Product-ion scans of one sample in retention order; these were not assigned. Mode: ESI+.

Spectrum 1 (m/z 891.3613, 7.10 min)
strong (>30%): 891.3605
medium (5-30%): 415.1383
weak (<5%): 176.0409 184.8623 228.9633 266.8711 416.1407 499.1934 851.5973 888.1253

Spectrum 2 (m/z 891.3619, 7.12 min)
strong (>30%): 891.3600
weak (<5%): 186.9679 415.1390 416.1346 499.2046 840.8505 855.0891

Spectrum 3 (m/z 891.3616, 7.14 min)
strong (>30%): 891.3609
medium (5-30%): 415.1369
weak (<5%): 416.1442 499.1984 500.1996 854.8390 855.1028 855.3438

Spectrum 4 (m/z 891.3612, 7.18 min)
strong (>30%): 891.3610
medium (5-30%): 415.1369
weak (<5%): 184.8621 416.1383 499.1994 854.6002 855.0877 869.3509 869.6069 888.1081

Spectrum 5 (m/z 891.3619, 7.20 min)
strong (>30%): 891.3600
medium (5-30%): 415.1358 855.0963
weak (<5%): 184.8628 228.9589 266.8736 268.9810 854.5811 854.8300 869.3582

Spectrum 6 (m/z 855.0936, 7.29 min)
strong (>30%): 840.3334 840.5874 851.5859 855.0931
medium (5-30%): 687.4370 840.0917 840.8307 841.0838 851.3466 852.3619

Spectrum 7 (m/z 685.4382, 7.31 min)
strong (>30%): 685.4371
weak (<5%): 104.9562 184.8638 519.2600 520.2598 521.2656

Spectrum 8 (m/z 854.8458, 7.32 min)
strong (>30%): 840.3302 840.5885 851.5855 854.8434
medium (5-30%): 687.4395 840.0844 840.8315 851.0982 851.3383 851.8513

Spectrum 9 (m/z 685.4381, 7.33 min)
strong (>30%): 685.4376
weak (<5%): 104.9573 184.8645 186.9707 228.9656 519.2592 520.2630

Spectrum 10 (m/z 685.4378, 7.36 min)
strong (>30%): 685.4377
medium (5-30%): 519.2585
weak (<5%): 104.9574 176.0381 184.8669 186.9718 228.9628 266.8754 520.2625

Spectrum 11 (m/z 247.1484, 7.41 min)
strong (>30%): 124.0539
medium (5-30%): 83.0206 148.0574 165.0864 184.8629
weak (<5%): 80.9084 107.0249 125.0581 162.9711 189.0886

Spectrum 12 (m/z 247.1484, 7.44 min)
strong (>30%): 124.0542
medium (5-30%): 107.0260 148.0585 184.8630
weak (<5%): 80.9078 104.9593 120.0468 125.0554 149.0607 166.9850

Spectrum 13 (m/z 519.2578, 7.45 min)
strong (>30%): 519.2580
medium (5-30%): 104.9554 123.0835 184.8646 444.3814
weak (<5%): 176.0379 186.9708 445.3816 446.3968 517.4675

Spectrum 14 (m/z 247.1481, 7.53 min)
strong (>30%): 124.0537 148.0565
medium (5-30%): 107.0252 125.0563 165.0869 184.8666
weak (<5%): 189.0833

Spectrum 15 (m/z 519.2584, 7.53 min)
strong (>30%): 519.2574
medium (5-30%): 104.9559 123.0835 184.8635 444.3811
weak (<5%): 176.0403 186.9700 446.3904 447.3890 517.4673

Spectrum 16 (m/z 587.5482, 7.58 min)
strong (>30%): 587.5482
medium (5-30%): 519.2581
weak (<5%): 104.9553 172.9525 176.0393 184.8646 186.9724 514.4637 520.2607 585.5308

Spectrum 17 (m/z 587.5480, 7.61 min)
strong (>30%): 587.5472
medium (5-30%): 519.2626 520.2617
weak (<5%): 90.9379 104.9561 172.9519 175.0101 176.0408 184.8645 186.9720

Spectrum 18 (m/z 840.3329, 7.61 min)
strong (>30%): 840.3331
medium (5-30%): 186.9717 228.9624 268.9829 612.4124 686.4392 687.4459 802.5469 825.8182 826.3239

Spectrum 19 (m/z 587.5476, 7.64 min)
strong (>30%): 587.5475
medium (5-30%): 186.9692 519.2582
weak (<5%): 104.9562 172.9522 176.0390 184.8641 254.9662 268.9845 520.2579

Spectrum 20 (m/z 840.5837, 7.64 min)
strong (>30%): 840.5826
medium (5-30%): 254.9657 493.3228 493.6604 512.6738 825.8195 826.0704 826.5687
weak (<5%): 551.7051 825.5718

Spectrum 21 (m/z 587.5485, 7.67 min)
strong (>30%): 587.5487
medium (5-30%): 104.9564 519.2559
weak (<5%): 160.9890 172.9546 176.0390 184.8651 186.9689 254.9660 520.2587

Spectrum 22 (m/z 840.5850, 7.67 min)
strong (>30%): 840.5849
medium (5-30%): 228.9641 268.9844 513.0058 532.0137 612.4205 686.4346 687.4482 699.4769 826.0759

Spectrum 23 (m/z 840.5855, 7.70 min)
strong (>30%): 840.5850
medium (5-30%): 176.0424 670.4655 686.4441 687.4392 826.3237
weak (<5%): 228.9603 268.9802 377.2323 438.2856

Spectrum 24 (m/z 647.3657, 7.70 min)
strong (>30%): 647.3634
weak (<5%): 104.9565 175.0081 184.8630 186.9728 228.9636 266.8749 268.9830 519.2598 587.5486

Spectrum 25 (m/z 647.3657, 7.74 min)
strong (>30%): 647.3657
weak (<5%): 104.9561 176.0394 184.8653 186.9723 228.9617 266.8761 323.1447 608.4193 609.4283

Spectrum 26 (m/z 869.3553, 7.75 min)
strong (>30%): 854.8408 869.3554
medium (5-30%): 825.8292 840.3445 851.5869 854.5969 855.0956 855.3433 855.5964 865.8484

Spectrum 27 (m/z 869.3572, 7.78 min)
strong (>30%): 854.8514 855.0977 855.3459 869.3578
medium (5-30%): 825.8171 851.0894 854.5926 865.8484 866.0998 866.3619

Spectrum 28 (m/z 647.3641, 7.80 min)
strong (>30%): 647.3658
medium (5-30%): 104.9562 176.0409 184.8651 186.9678 254.9607 608.4213 609.4238 645.5626
weak (<5%): 172.9513

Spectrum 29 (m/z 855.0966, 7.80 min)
strong (>30%): 840.3352 840.5808 855.0944
medium (5-30%): 254.9642 840.0816 840.8325 841.0900 851.3384 851.5942 851.8387

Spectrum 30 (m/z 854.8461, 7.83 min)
strong (>30%): 840.3306 840.5825 854.8448
medium (5-30%): 840.0787 840.8369 841.0891 851.3411 851.5955 851.8495 852.0875

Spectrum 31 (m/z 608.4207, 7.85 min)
strong (>30%): 608.4210
weak (<5%): 104.9569 148.8939 172.9527 176.0404 184.8656 186.9709 228.9639 268.9820 282.2597

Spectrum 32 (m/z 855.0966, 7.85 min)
strong (>30%): 840.3325 840.5832 851.5909 855.0962
medium (5-30%): 687.4407 840.0856 840.8315 841.0831 851.3427 851.8395

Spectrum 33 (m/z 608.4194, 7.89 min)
strong (>30%): 608.4186
medium (5-30%): 104.9562 184.8645 186.9713
weak (<5%): 156.9570 166.9802 176.0367 228.9634 268.9791 282.2629

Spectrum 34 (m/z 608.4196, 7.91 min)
strong (>30%): 608.4200
medium (5-30%): 104.9558 186.9718
weak (<5%): 172.9510 175.0082 184.8615 228.9619 268.9795 585.5158 606.3285

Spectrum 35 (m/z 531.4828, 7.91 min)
strong (>30%): 531.4836
medium (5-30%): 184.8634 186.9706 458.3929
weak (<5%): 104.9546 123.0821 172.9538 268.9798 392.3470 459.4000

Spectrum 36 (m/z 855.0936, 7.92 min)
strong (>30%): 840.3301 840.5832 855.0917
medium (5-30%): 840.0825 840.8336 841.0872 851.3428 851.5873 851.8437 852.0958

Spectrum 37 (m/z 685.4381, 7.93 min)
strong (>30%): 685.4368
weak (<5%): 176.0406 186.9695 254.9631 519.2590 520.2614

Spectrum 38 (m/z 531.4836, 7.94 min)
strong (>30%): 531.4841
medium (5-30%): 104.9558 123.0839 184.8664 186.9711 392.3421 458.3895 459.3974 460.4047
weak (<5%): 176.0412

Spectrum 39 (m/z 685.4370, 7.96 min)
strong (>30%): 685.4363
weak (<5%): 104.9569 186.9692 519.2557 520.2571

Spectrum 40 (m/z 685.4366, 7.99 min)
strong (>30%): 685.4362
weak (<5%): 104.9574 186.9699 254.9628 519.2558 520.2631

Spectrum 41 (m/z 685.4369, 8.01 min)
strong (>30%): 685.4367
weak (<5%): 104.9565 172.9539 186.9705 268.9803 519.2565 520.2596

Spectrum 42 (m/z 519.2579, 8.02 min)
strong (>30%): 519.2578
medium (5-30%): 104.9569 123.0843 186.9702 444.3760 517.4683
weak (<5%): 184.8612 254.9632 378.3282 446.3940

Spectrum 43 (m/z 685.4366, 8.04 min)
strong (>30%): 685.4363
weak (<5%): 104.9558 186.9724 519.2565 520.2591

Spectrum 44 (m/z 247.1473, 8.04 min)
strong (>30%): 124.0539
medium (5-30%): 83.0206 107.0230 148.0575 165.0833 166.9815 184.8633
weak (<5%): 125.0573

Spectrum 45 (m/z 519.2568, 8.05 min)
strong (>30%): 519.2563
medium (5-30%): 104.9561 123.0836 186.9709 444.3759 446.3958 517.4655
weak (<5%): 172.9533 378.3286 517.3655

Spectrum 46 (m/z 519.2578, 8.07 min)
strong (>30%): 519.2582
medium (5-30%): 104.9560 123.0827 172.9528 444.3759 446.3905 517.4695
weak (<5%): 186.9726 447.3997 517.3672

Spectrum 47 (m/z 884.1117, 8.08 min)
strong (>30%): 840.0834 840.3348 840.5816 840.8321 841.0837 869.3538 869.6008 869.8564 880.6033 884.1150

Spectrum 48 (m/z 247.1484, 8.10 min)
strong (>30%): 124.0540
medium (5-30%): 83.0204 107.0241 125.0556 148.0580 166.9811 184.8612
weak (<5%): 165.0855

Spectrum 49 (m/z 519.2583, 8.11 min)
strong (>30%): 519.2568
medium (5-30%): 104.9564 123.0835 172.9534 184.8633 186.9717 444.3819 445.3751 446.3889 517.4642

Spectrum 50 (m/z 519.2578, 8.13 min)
strong (>30%): 519.2580
medium (5-30%): 104.9564 123.0824 444.3787 446.3893 517.3781 517.4703
weak (<5%): 176.0399 184.8642 186.9733

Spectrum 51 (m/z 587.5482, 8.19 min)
strong (>30%): 587.5459
medium (5-30%): 104.9552 176.0389 186.9707 519.2572 585.4464
weak (<5%): 123.0838 172.9507 184.8617 520.2684

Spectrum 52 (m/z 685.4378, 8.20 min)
strong (>30%): 685.4373

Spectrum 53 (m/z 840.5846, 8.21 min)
strong (>30%): 687.4460 840.5833
medium (5-30%): 175.0084 176.0393 493.3297 612.9124 685.4392 686.4412 699.9814
weak (<5%): 825.8224

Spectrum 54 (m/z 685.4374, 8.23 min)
strong (>30%): 685.4374

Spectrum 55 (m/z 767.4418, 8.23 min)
strong (>30%): 685.4368 686.4400
medium (5-30%): 102.0916 687.4422
weak (<5%): 101.0348 104.9565 186.9700 688.4514 703.4471

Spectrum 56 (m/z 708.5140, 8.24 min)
strong (>30%): 495.2628 496.2659 551.3255 552.3278 607.3906 608.3939 663.4544
medium (5-30%): 439.2010 553.3325 664.4587

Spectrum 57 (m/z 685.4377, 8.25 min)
strong (>30%): 685.4373

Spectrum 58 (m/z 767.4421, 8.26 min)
strong (>30%): 685.4375 686.4415
medium (5-30%): 102.0913 687.4437
weak (<5%): 688.4478 703.4517

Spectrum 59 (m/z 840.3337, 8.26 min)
strong (>30%): 686.4417 687.4438 840.3341
medium (5-30%): 175.0075 176.0389 176.9888 493.3249 685.4358 688.4456 825.8237

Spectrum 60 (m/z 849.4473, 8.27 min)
strong (>30%): 685.4370 686.4415
medium (5-30%): 687.4456
weak (<5%): 104.9559 186.9704 670.4551 688.4480 703.4514

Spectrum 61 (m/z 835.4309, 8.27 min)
strong (>30%): 685.4370 686.4404
medium (5-30%): 687.4446
weak (<5%): 104.9565 172.9549 173.0530 175.0070 176.0385 688.4437 703.4454

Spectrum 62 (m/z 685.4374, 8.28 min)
strong (>30%): 685.4367

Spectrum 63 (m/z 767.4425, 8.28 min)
strong (>30%): 685.4362 686.4402
medium (5-30%): 102.0915 687.4420
weak (<5%): 688.4462

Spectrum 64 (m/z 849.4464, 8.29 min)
strong (>30%): 685.4369 686.4403
medium (5-30%): 687.4440
weak (<5%): 104.9559 186.9704 688.4480 703.4467

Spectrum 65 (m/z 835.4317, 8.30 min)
strong (>30%): 685.4369 686.4399
medium (5-30%): 687.4436
weak (<5%): 104.9570 172.9546 173.0509 175.0091 176.0394 513.0057 688.4500

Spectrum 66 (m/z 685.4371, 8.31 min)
strong (>30%): 685.4361

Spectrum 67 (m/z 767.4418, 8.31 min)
strong (>30%): 685.4366 686.4395
medium (5-30%): 102.0912 687.4425
weak (<5%): 101.0336 104.9555 688.4449 703.4440

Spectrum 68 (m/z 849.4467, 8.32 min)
strong (>30%): 685.4359 686.4400
medium (5-30%): 687.4423
weak (<5%): 104.9563 186.9705 688.4515 703.4514

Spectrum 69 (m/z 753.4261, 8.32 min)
strong (>30%): 685.4357 686.4400
medium (5-30%): 88.0723 687.4419
weak (<5%): 688.4428 703.4470

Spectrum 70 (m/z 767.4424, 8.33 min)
strong (>30%): 685.4372 686.4417
medium (5-30%): 102.0916 687.4427
weak (<5%): 101.0349 104.9563 688.4471 703.4481

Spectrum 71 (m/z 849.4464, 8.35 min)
strong (>30%): 685.4376 686.4410
medium (5-30%): 687.4441
weak (<5%): 104.9567 186.9693 688.4472 703.4576

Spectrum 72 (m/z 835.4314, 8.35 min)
strong (>30%): 685.4379 686.4409
medium (5-30%): 687.4453
weak (<5%): 104.9572 172.9546 173.0519 175.0087 176.0398 176.9880 688.4481

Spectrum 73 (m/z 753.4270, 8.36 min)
strong (>30%): 685.4379 686.4420
medium (5-30%): 687.4472
weak (<5%): 88.0719 688.4446 703.4454

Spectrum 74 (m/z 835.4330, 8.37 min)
strong (>30%): 685.4374 686.4404
medium (5-30%): 687.4464
weak (<5%): 173.0529 175.0080 176.0404 688.4536 703.4548

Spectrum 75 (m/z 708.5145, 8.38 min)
strong (>30%): 495.2627 551.3265 552.3295 607.3918 608.3964 663.4560
medium (5-30%): 439.1978 496.2639 609.4011 664.4549

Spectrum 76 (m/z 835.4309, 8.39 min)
strong (>30%): 685.4370 686.4410
medium (5-30%): 687.4432
weak (<5%): 104.9571 172.9531 173.0515 175.0099 176.0399 688.4428 703.4491

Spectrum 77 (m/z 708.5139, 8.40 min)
strong (>30%): 495.2622 496.2649 551.3262 552.3307 607.3905 608.3926 663.4561
medium (5-30%): 439.1932 664.4606 665.4592

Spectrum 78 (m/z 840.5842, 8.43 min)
strong (>30%): 686.4429 687.4470 840.5839
medium (5-30%): 175.0089 176.0395 176.9873 493.3203 513.0073 685.4328 688.4406

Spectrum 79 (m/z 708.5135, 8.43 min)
strong (>30%): 495.2613 551.3251 552.3293 607.3909 608.3937 663.4547
medium (5-30%): 439.1962 496.2647 609.3950 664.4593

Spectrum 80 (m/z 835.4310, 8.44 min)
strong (>30%): 685.4373 686.4404
medium (5-30%): 687.4441
weak (<5%): 173.0513 175.0079 176.0408 688.4497

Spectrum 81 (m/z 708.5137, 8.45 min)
strong (>30%): 495.2623 551.3260 552.3282 607.3901 608.3938 663.4543
medium (5-30%): 439.1972 496.2640 553.3351 664.4565

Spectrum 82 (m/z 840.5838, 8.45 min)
strong (>30%): 686.4411 687.4442 840.5841
medium (5-30%): 175.0075 176.0397 176.9862 454.9607 467.3045 685.4338 688.4486

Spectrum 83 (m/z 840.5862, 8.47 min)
strong (>30%): 686.4415 687.4456 840.5854
medium (5-30%): 175.0074 176.0404 176.9873 685.4391 688.4406
weak (<5%): 496.3388 641.9321

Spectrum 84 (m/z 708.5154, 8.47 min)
strong (>30%): 495.2621 496.2679 551.3274 552.3282 607.3905 608.3945 663.4554
medium (5-30%): 439.1984 553.3361 664.4583

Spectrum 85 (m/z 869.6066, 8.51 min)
strong (>30%): 869.6021
medium (5-30%): 685.4383 854.5920 854.8488 855.0892 855.3449 855.6043 865.8528 866.1017 866.3463

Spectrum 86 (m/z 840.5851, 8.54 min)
strong (>30%): 840.5839
medium (5-30%): 175.0077 351.2156 474.3114 612.4066 685.4383 686.4413 687.4478
weak (<5%): 176.0400 826.3227

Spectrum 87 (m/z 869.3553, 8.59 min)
strong (>30%): 869.3531
medium (5-30%): 570.7237 851.3329 854.8448 855.0999 855.3401 865.8654 866.0984 866.3500 866.6053

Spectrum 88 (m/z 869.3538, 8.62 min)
strong (>30%): 869.3519
medium (5-30%): 851.5861 854.5995 854.8445 855.1007 855.3455 855.6051 865.8484 866.1000 866.3468

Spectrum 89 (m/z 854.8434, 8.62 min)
strong (>30%): 840.3292 840.5804 851.5894 854.8409
medium (5-30%): 840.0862 840.8348 851.0795 851.3354 851.8479 852.0895

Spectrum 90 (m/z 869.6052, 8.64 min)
strong (>30%): 869.6072
medium (5-30%): 840.3228 854.5937 854.8438 855.1050 855.3527 855.5984 865.8478 866.1075 866.3483

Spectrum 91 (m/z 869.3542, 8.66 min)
strong (>30%): 869.3503
medium (5-30%): 840.5845 851.3431 854.5892 854.8385 855.0978 855.3447 865.8408 866.0967 866.5956

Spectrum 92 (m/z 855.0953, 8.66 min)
strong (>30%): 840.3314 840.5849 855.0959
medium (5-30%): 686.4396 687.4495 840.0858 840.8375 851.3423 851.5899 851.8432

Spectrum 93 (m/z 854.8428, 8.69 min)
strong (>30%): 840.3295 840.5874 851.5911 854.8431
medium (5-30%): 493.3221 687.4425 840.0806 840.8381 851.3391 851.8387

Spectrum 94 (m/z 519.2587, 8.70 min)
strong (>30%): 519.2575
medium (5-30%): 104.9565 123.0838 444.3762 517.4728
weak (<5%): 176.0402 186.9726 437.1862 446.3917 447.3907

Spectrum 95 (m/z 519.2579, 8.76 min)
strong (>30%): 519.2587
medium (5-30%): 104.9552 123.0836 444.3766 446.3896 517.4686
weak (<5%): 124.0876 166.9790 437.1780 517.3694

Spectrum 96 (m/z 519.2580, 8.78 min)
strong (>30%): 519.2574
medium (5-30%): 104.9559 123.0833 444.3777 446.3909 517.3687 517.4689
weak (<5%): 90.9384 184.8650 445.3828

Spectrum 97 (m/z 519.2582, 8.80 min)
strong (>30%): 519.2576
medium (5-30%): 104.9572 123.0838 444.3798 446.3964
weak (<5%): 184.8651 186.9716 437.1848 447.3944 517.4688

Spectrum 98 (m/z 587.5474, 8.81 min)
strong (>30%): 587.5472
medium (5-30%): 519.2579 585.5335
weak (<5%): 90.9374 104.9566 175.0101 176.0374 184.8633 186.9726 520.2655

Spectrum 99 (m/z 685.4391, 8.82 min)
strong (>30%): 685.4390

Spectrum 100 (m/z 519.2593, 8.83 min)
strong (>30%): 519.2592
medium (5-30%): 104.9575 123.0839 444.3783 517.4661
weak (<5%): 124.0874 176.0395 186.9696 445.3855 446.3939

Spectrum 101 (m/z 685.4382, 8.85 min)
strong (>30%): 685.4379

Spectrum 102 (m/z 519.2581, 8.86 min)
strong (>30%): 519.2576
medium (5-30%): 123.0845 517.4669
weak (<5%): 104.9572 176.0416 186.9700 378.3303 444.3752 446.3888 517.3644

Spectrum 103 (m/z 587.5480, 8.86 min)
strong (>30%): 587.5471
medium (5-30%): 104.9563 176.0397 519.2570 520.2623 585.5323
weak (<5%): 156.9576 166.9856 172.9533 585.4396

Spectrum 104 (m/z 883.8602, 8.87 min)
strong (>30%): 840.0771 840.3333 840.5845 840.8370 841.0826 869.3548 869.8584 880.6149 883.8639
medium (5-30%): 880.3662

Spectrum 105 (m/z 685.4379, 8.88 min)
strong (>30%): 685.4376

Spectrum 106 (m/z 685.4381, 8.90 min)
strong (>30%): 685.4377

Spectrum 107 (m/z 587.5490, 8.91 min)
strong (>30%): 587.5491
medium (5-30%): 519.2581 520.2615 585.5280
weak (<5%): 104.9575 175.0120 176.0411 186.9687 318.9098 320.2438

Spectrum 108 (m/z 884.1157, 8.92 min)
strong (>30%): 840.0825 840.3348 840.5837 840.8378 841.0858 869.3536 869.6007 880.6140 884.1152
medium (5-30%): 880.3647

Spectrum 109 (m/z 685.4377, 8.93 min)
strong (>30%): 685.4373
weak (<5%): 519.2564

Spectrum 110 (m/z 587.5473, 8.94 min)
strong (>30%): 587.5484
medium (5-30%): 519.2584 520.2604 585.5333
weak (<5%): 175.0141 176.9881 186.9695 235.9658

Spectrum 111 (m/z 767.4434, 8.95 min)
strong (>30%): 685.4362 686.4396
medium (5-30%): 102.0915 104.9575 186.9680 687.4339
weak (<5%): 254.9691 551.3693 591.4952 765.4183

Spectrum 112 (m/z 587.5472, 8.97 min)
strong (>30%): 587.5483
medium (5-30%): 104.9573 519.2582 520.2621 585.5293
weak (<5%): 175.0095 176.0384 184.8641 209.9212 584.5126

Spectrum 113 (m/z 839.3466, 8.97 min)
strong (>30%): 532.0192 685.4396 686.4412
medium (5-30%): 438.2831 493.3177 551.3646 571.0529 641.4386 670.9642 808.1569

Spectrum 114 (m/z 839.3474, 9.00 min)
strong (>30%): 532.0247 685.4348 686.4434 687.4471
medium (5-30%): 409.2580 415.9296 455.2979 474.3072 493.3215 757.5186

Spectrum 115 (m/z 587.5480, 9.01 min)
strong (>30%): 587.5468
medium (5-30%): 104.9565 176.0399 519.2581 520.2634 585.5284
weak (<5%): 123.0846 209.9228 514.4548 584.5213

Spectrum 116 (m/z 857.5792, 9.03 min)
strong (>30%): 840.0826 840.3348 840.5873 854.5928 854.8442 855.0953 855.3444 855.5959
medium (5-30%): 840.8337 841.0875

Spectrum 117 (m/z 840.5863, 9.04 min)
strong (>30%): 840.5840
weak (<5%): 186.9696 409.2575 512.6738 532.0234 583.3871 686.4379 687.4506 758.0206 837.5692

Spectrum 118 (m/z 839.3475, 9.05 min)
strong (>30%): 409.2619 685.4388 686.4402
medium (5-30%): 186.1006 186.9715 473.9783 493.6646 513.0102 554.3718 687.4370

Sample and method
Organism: Paenibacillus
Acquired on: impact HD
Study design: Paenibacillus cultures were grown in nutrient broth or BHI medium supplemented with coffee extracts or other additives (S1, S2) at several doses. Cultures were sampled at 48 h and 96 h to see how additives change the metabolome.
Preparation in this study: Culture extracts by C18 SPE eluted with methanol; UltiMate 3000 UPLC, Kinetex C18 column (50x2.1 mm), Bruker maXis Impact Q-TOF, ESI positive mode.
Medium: Nutrient Broth
Material: bacterial culture extract
Time: 96 h
Title: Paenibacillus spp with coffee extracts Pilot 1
